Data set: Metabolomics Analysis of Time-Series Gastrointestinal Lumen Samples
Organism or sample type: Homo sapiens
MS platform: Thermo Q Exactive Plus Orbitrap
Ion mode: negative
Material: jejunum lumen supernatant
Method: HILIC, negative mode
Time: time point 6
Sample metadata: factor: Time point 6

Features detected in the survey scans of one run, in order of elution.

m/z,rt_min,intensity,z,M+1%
133.049,3.76,1.4e5,-,-
94.923,3.76,1.1e5,-,-
75.007,3.76,1.0e5,-,-
349.049,3.76,9.3e4,-,-
133.013,3.76,5.0e5,-,-
132.866,3.78,5.2e5,-,-
137.034,3.78,1.5e5,1,9
94.923,3.78,8.5e4,-,-
65.013,3.78,2.3e5,-,-
75.007,3.79,1.1e5,-,-
75.007,3.81,1.2e5,-,-
65.013,3.82,2.8e5,-,-
101.932,3.84,3.0e5,-,-
132.866,3.84,5.0e5,-,-
189.018,3.84,2.5e5,-,-
303.048,3.84,1.4e5,1,13
163.060,3.84,1.3e5,-,-
99.007,3.84,9.5e4,-,-
235.045,3.84,8.6e4,1,12
423.159,3.84,8.5e4,-,-
482.266,3.84,8.0e4,1,26
84.007,3.88,1.7e5,-,-
281.042,3.88,1.2e5,1,13
245.066,3.89,4.0e5,-,-
116.024,3.89,1.1e5,-,-
84.007,3.90,1.5e5,-,-
92.926,3.90,1.2e5,-,-
65.013,3.91,3.0e5,-,-
75.007,3.92,1.3e5,-,-
92.926,3.93,1.5e5,-,-
225.087,3.93,8.8e4,1,13
65.013,3.94,2.4e5,-,-
87.007,3.94,1.2e5,-,-
94.923,3.94,9.7e4,-,-
101.932,3.95,2.7e5,-,-
116.927,3.95,4.2e5,-,-
75.007,3.95,1.1e5,-,-
261.061,3.96,9.8e4,-,-
99.924,3.96,8.7e4,-,-
132.866,3.97,5.2e5,-,-
101.932,3.97,3.2e5,-,-
92.926,3.97,1.5e5,-,-
94.923,3.97,1.1e5,-,-
295.102,3.97,7.8e4,1,15
168.029,3.97,1.9e5,1,9
98.938,3.98,1.3e5,-,-
115.002,3.98,7.6e4,-,-
113.023,3.98,1.4e5,-,-
149.044,3.98,7.2e4,-,-
84.007,4.00,1.7e5,-,-
96.958,4.00,1.3e5,-,-
116.024,4.00,1.2e5,-,-
101.932,4.00,2.9e5,-,-
65.013,4.01,2.1e5,-,-
94.923,4.02,1.1e5,-,-
92.926,4.02,1.7e5,-,-
431.191,4.03,3.7e5,1,22
421.162,4.03,2.6e5,-,-
101.932,4.03,3.1e5,-,-
111.007,4.03,1.2e5,-,-
75.007,4.03,1.2e5,-,-
297.152,4.03,8.3e4,-,-
65.013,4.04,2.1e5,-,-
116.927,4.05,4.4e5,-,-
92.926,4.05,1.5e5,-,-
159.028,4.05,8.1e4,-,-
215.013,4.05,7.5e4,-,-
129.018,4.05,3.4e5,-,-
177.039,4.05,3.3e5,-,-
213.016,4.05,2.4e5,-,-
142.997,4.05,2.4e5,-,-
99.007,4.06,2.2e5,-,-
132.866,4.07,5.3e5,-,-
207.086,4.08,8.9e4,-,-
133.013,4.08,5.8e5,-,-
92.926,4.08,1.4e5,-,-
94.923,4.08,1.1e5,-,-
129.018,4.09,3.9e5,-,-
142.997,4.09,3.3e5,-,-
99.007,4.09,3.0e5,-,-
85.028,4.09,9.6e4,-,-
89.023,4.10,4.4e5,-,-
75.007,4.11,1.2e5,-,-
73.028,4.11,2.8e5,-,-
101.023,4.11,9.5e4,-,-
84.007,4.12,1.4e5,-,-
153.867,4.12,8.3e4,-,-
132.866,4.12,5.2e5,-,-
61.987,4.12,4.3e5,-,-
99.007,4.12,3.7e5,-,-
255.027,4.13,4.7e5,-,-
73.028,4.13,2.9e5,-,-
92.926,4.13,1.5e5,-,-
133.013,4.13,5.6e5,-,-
174.976,4.13,1.3e5,-,-
265.055,4.14,5.6e5,1,11
65.013,4.14,2.4e5,-,-
257.023,4.14,1.5e5,-,-
208.985,4.15,1.6e5,-,-
413.144,4.15,1.2e5,1,24
403.115,4.15,7.3e4,-,-
142.997,4.16,3.6e5,-,-
101.932,4.16,2.9e5,-,-
65.013,4.18,2.0e5,-,-
132.866,4.19,5.4e5,-,-
303.017,4.19,1.8e5,-,-
92.926,4.19,1.4e5,-,-
96.958,4.19,1.0e5,-,-
116.919,4.19,1.5e5,-,-
116.024,4.19,1.2e5,-,-
65.013,4.21,2.5e5,-,-
99.007,4.21,3.0e5,-,-
101.023,4.21,1.0e5,-,-
92.926,4.22,1.5e5,-,-
129.018,4.23,4.8e5,-,-
142.997,4.23,4.1e5,-,-
75.007,4.23,1.2e5,-,-
101.932,4.23,2.7e5,-,-
99.924,4.23,8.5e4,-,-
132.866,4.24,6.0e5,-,-
116.927,4.24,4.1e5,-,-
129.018,4.25,5.1e5,-,-
72.992,4.25,1.4e5,-,-
131.033,4.26,2.3e5,-,-
159.028,4.26,1.4e5,-,-
213.016,4.27,1.8e5,-,-
139.002,4.27,1.2e5,-,-
223.045,4.27,8.5e4,-,-
92.926,4.28,1.4e5,-,-
75.007,4.28,1.1e5,-,-
132.866,4.28,6.1e5,-,-
101.023,4.30,3.0e5,-,-
139.002,4.30,2.5e5,-,-
100.002,4.30,9.2e4,-,-
227.032,4.30,9.0e4,-,-
191.055,4.30,2.8e5,1,10
133.013,4.30,6.2e5,-,-
134.893,4.30,2.3e5,-,-
357.060,4.30,9.1e4,-,-
116.927,4.31,5.0e5,-,-
85.028,4.31,4.1e5,-,-
255.821,4.31,1.0e5,-,-
167.835,4.31,4.4e5,-,-
99.007,4.31,3.1e5,-,-
101.932,4.31,3.0e5,-,-
65.013,4.31,2.2e5,-,-
482.293,4.32,2.0e5,1,29
98.938,4.33,1.1e5,-,-
307.083,4.33,4.6e5,1,15
101.023,4.33,4.3e5,-,-
85.028,4.33,4.2e5,1,5
253.018,4.33,1.6e5,-,-
139.002,4.34,4.1e5,-,-
175.040,4.34,3.7e5,1,6
111.007,4.34,2.2e5,-,-
119.033,4.34,1.9e5,-,-
306.087,4.34,1.3e5,-,-
174.044,4.35,9.0e4,-,-
84.007,4.36,1.7e5,-,-
247.062,4.36,9.8e4,-,-
134.893,4.36,1.7e5,-,-
87.007,4.36,1.5e5,-,-
75.007,4.36,1.3e5,-,-
129.018,4.37,4.2e5,-,-
139.002,4.37,4.1e5,-,-
101.932,4.37,2.5e5,-,-
72.992,4.37,2.2e5,-,-
115.019,4.37,1.4e5,-,-
140.984,4.37,1.0e5,-,-
257.818,4.37,9.8e4,-,-
133.013,4.38,5.5e5,-,-
167.835,4.38,4.7e5,-,-
65.013,4.38,2.1e5,-,-
239.076,4.38,1.6e5,1,11
115.019,4.39,1.7e5,-,-
195.809,4.39,1.2e5,-,-
98.938,4.40,9.8e4,-,-
140.984,4.43,1.5e5,-,-
243.076,4.43,1.1e5,-,-
341.123,4.43,2.2e5,1,20
75.007,4.44,1.1e5,-,-
71.012,4.45,3.7e5,-,-
100.002,4.45,1.4e5,-,-
171.945,4.46,1.2e5,-,-
177.039,4.46,1.9e5,-,-
115.019,4.47,2.1e5,-,-
72.992,4.47,2.1e5,-,-
197.807,4.47,1.8e5,-,-
347.097,4.47,1.2e5,-,-
477.102,4.47,1.1e5,1,25
206.045,4.48,2.7e5,-,-
341.027,4.48,8.7e4,-,-
391.111,4.48,1.7e5,1,16
258.047,4.48,8.2e4,-,-
196.048,4.48,7.9e4,-,-
199.804,4.49,8.9e4,-,-
296.062,4.49,7.5e4,-,-
175.023,4.49,5.7e5,1,8
78.917,4.49,3.2e5,-,-
80.915,4.49,3.0e5,-,-
